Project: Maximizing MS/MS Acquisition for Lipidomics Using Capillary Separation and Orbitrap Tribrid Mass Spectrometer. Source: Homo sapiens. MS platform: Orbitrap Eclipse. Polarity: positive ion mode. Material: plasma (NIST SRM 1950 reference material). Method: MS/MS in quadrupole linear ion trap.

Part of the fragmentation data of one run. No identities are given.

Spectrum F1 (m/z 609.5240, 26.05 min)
  Ion m/z         I
  66.9631        58
  69.0291        77
  71.0540        23
  78.9830        42
  81.0950       100
  83.0701        54
  91.0490        37
  93.0380        61
  95.1291        89
  97.0730        74
 107.1320        41
 109.0530        48
 119.0620        42
 121.1080        49
 123.1040        21
 131.0740        22
 133.0530        23
 135.1260        43
 262.2730        22
 279.2680        81
 280.3250        73
 355.0400        42

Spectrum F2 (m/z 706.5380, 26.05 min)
  Ion m/z         I
  70.9890        15
  81.0510         4
  86.0871         9
  91.0740         5
  95.0130         4
 121.1510         6
 131.1360         7
 135.0751         4
 146.9680        64
 184.0710       100
 185.0291        32
 185.9881        15
 203.1580         6
 266.2841         6
 266.9791         4
 313.1400         6
 361.2061         8
 387.2990        26
 562.5250        67
 584.4750        44

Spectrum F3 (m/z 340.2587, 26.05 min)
  Ion m/z         I
  54.9481        48
  56.9660       100
  69.0550        42
  70.9900        29
  83.0900        48
  95.0410        29
  97.0930        42
 100.1030        43
 110.0330        32
 111.1280        30
 121.0231        28
 123.0430        26
 165.0981        33
 182.1490        61
 210.0810        56
 213.0630        32
 221.1041        27
 227.0711        54
 267.2600        31
 277.0520        26
 284.1600        32
 326.2721        29

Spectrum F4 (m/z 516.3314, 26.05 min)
  Ion m/z         I
  71.0030         6
  84.9960         9
 102.1151        79
 119.0890        31
 127.1490         9
 135.1050         6
 147.1201         7
 149.1500         5
 161.0650         4
 175.0290         6
 189.1440         4
 203.1670         5
 243.1650         8
 264.1620         8
 327.2791        19
 355.2050        25
 369.2880       100
 403.1790         5
 404.2020        12
 457.2101         4
 460.3300        11
 501.5030         4

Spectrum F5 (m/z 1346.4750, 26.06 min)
  Ion m/z         I
 462.7031        43
 490.7780        46
 522.0170        56
 531.5920        54
 547.0490        31
 547.7751        37
 561.4310        35
 562.7731        27
 574.7760        28
 576.7371        35
 588.7180        30
 589.5200        33
 589.8900        44
 590.9731       100
 605.9340        72
 616.6070        33
 617.2101        51
 648.8590        32
 649.9210        30
 726.7180        30
 786.0071        73
 855.3311        38

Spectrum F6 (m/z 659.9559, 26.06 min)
  Ion m/z         I
  71.0141        12
 185.1481        10
 314.2951       100
 381.8420        11
 398.1130        10
 409.3820        10
 409.8540        63
 438.8101        14
 466.8541        21
 481.9090        16
 493.8280        45
 494.1341        21
 507.0630        13
 508.8200        45
 511.8580        12
 522.9930        12
 535.9250        77
 540.8360        11
 576.0030        19
 604.1021        10
 617.9041        63
 618.4220        11

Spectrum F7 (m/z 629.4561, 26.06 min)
  Ion m/z         I
  93.0321         4
  97.0970         4
 120.9850         4
 262.2090        10
 341.3330        10
 342.3451        12
 343.2080        10
 473.4081         5
 500.3300         5
 501.4181         9
 519.3400         4
 528.4650         8
 529.3680        20
 557.4581        13
 575.5060         5
 585.4100         7
 613.5081       100

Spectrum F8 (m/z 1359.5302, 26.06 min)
  Ion m/z         I
 462.8051        15
 463.6830        16
 533.6470        22
 546.8980        20
 574.7391        18
 576.1080        25
 577.1040        21
 578.8871        16
 589.7491        21
 590.8651        27
 616.8790        91
 618.0560        44
 631.0220        25
 647.8680        19
 648.9810        36
 649.9370        23
 675.7921        48
 676.1570        43
 676.9950       100
 700.0500        19
 758.6860        20
 908.5170        15

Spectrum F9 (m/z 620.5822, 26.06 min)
  Ion m/z         I
  83.1010         6
  88.9820        35
 104.0240         5
 133.0520        44
 151.0681         6
 177.1100        11
 184.0330         6
 195.0960         7
 239.1600       100
 335.3660         5
 337.2260         9
 384.9150         8
 399.7661         8
 412.6560        11
 427.6750        13
 454.8550        14
 469.7690        12
 496.7580        11
 511.6560        11
 511.9610         9
 512.2640         5
 538.8431        12

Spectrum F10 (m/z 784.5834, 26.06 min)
  Ion m/z         I
 125.1490         7
 183.9400       100
 184.9400        55

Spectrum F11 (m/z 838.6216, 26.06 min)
  Ion m/z         I
 184.1241       100
 185.1080        27
 186.0970        11

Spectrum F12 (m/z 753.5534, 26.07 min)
  Ion m/z         I
 183.7850       100
 482.3920         7
 570.6200         5
